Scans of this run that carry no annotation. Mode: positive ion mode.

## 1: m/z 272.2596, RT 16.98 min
91.0492:82 93.0643:38 95.0793:33 102.0627:23 104.0654:88 105.0687:38 107.0883:31 109.1007:100 115.0679:19 119.0810:56 121.0953:62 125.0984:43 126.0953:19 131.0495:21 135.1237:21 139.1134:20 172.1198:27 255.0800:20

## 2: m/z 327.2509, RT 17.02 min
92.0504:16 95.0853:22 97.0587:17 105.0654:24 107.0927:9 109.0948:33 121.0996:14 125.0900:18 131.0855:12 257.2055:10 273.1930:13 275.2010:100 291.1896:21 293.2159:86 309.2240:33 311.0799:10 311.2136:20 325.2241:19

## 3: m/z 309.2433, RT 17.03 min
91.0510:19 93.0609:19 105.0686:36 107.0860:19 109.0609:20 110.1135:25 116.0645:22 123.0766:26 123.1277:22 151.1530:19 273.0174:21 273.1907:28 282.1437:22 292.0616:25 292.2426:41 293.0810:30 307.1875:100 307.2919:19

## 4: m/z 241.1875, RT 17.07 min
91.0485:43 96.0571:17 97.0555:24 103.0568:30 105.0675:78 106.0721:36 107.0849:55 110.0935:16 111.0919:33 113.0583:18 117.0659:22 127.0682:17 133.0989:100 145.0896:23 179.1404:17 180.1466:18 190.0802:18 195.1989:18

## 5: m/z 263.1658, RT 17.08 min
91.0449:36 95.0810:40 97.0892:46 99.0765:51 105.0892:34 106.0672:66 107.1147:60 108.0767:37 109.0960:79 119.0836:86 120.0853:55 121.0634:69 123.1196:100 133.1266:54 135.0851:51 139.1092:56 148.0797:41 165.1576:28

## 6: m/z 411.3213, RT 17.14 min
93.0651:10 100.0718:12 105.0748:13 107.0851:17 108.0445:100 112.0695:12 119.0816:12 126.0531:56 149.0673:12 297.2028:13 305.1818:14 339.2753:29 356.2863:46 357.2989:17 359.3125:11 377.2520:11 392.2660:20 409.2647:48

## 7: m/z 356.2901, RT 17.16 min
95.0803:22 105.0635:16 107.0828:32 121.0994:27 125.0952:13 263.1629:13 265.2171:100 286.0943:17 294.0737:13 294.2163:14 297.2495:22 319.2233:19 321.2662:13 322.2406:23 325.1355:14 338.2553:22 339.2858:29 340.2450:47

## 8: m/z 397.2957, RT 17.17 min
98.0011:10 98.1046:11 112.0772:10 126.0346:21 283.1656:6 285.2376:7 310.1778:6 323.1982:8 327.2569:8 335.2316:7 361.2925:92 362.2866:15 363.2250:6 364.2323:100 378.3183:11 381.3073:19 382.2513:26 395.2427:14

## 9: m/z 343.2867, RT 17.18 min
95.0816:36 105.0670:44 107.0424:25 109.0966:27 117.0680:21 121.0794:18 124.1088:23 133.0775:21 137.0870:22 161.1329:17 292.2001:16 293.2038:16 307.2054:27 309.2106:100 311.2169:18 325.2737:44 326.2714:26 327.2052:17

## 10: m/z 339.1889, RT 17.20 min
91.0476:27 97.9673:42 105.0582:45 106.0562:28 123.1604:31 144.0391:20 249.1403:21 267.0870:33 274.0489:35 287.3011:35 301.1998:30 303.3046:29 307.2212:23 309.1338:57 319.2111:27 320.2141:100 322.9611:23 337.2347:28

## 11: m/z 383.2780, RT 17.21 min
91.0539:3 99.0225:9 108.0430:7 109.0262:3 126.0348:20 137.0522:3 148.0636:3 188.9918:3 259.1977:3 303.9935:3 317.1736:9 345.1971:4 347.1890:3 365.2786:4 366.2078:61 367.2069:11 381.2483:14 383.2778:100

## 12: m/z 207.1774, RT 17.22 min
91.0439:34 95.0807:100 95.9608:18 103.0446:43 104.0616:34 105.0743:91 107.0442:52 109.0013:24 124.1253:34 135.0750:34 137.0983:28 138.0957:25 201.9356:18

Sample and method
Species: Bacteria (unidentified marine isolate)
Instrument: micrOTOF-Q II
Medium: A1 liquid medium
Insecticidal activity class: C
Extract: ethyl acetate
Method: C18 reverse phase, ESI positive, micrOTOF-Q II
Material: bacterial culture extract
Title: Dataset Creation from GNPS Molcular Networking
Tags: Marine, Bacteria
MassIVE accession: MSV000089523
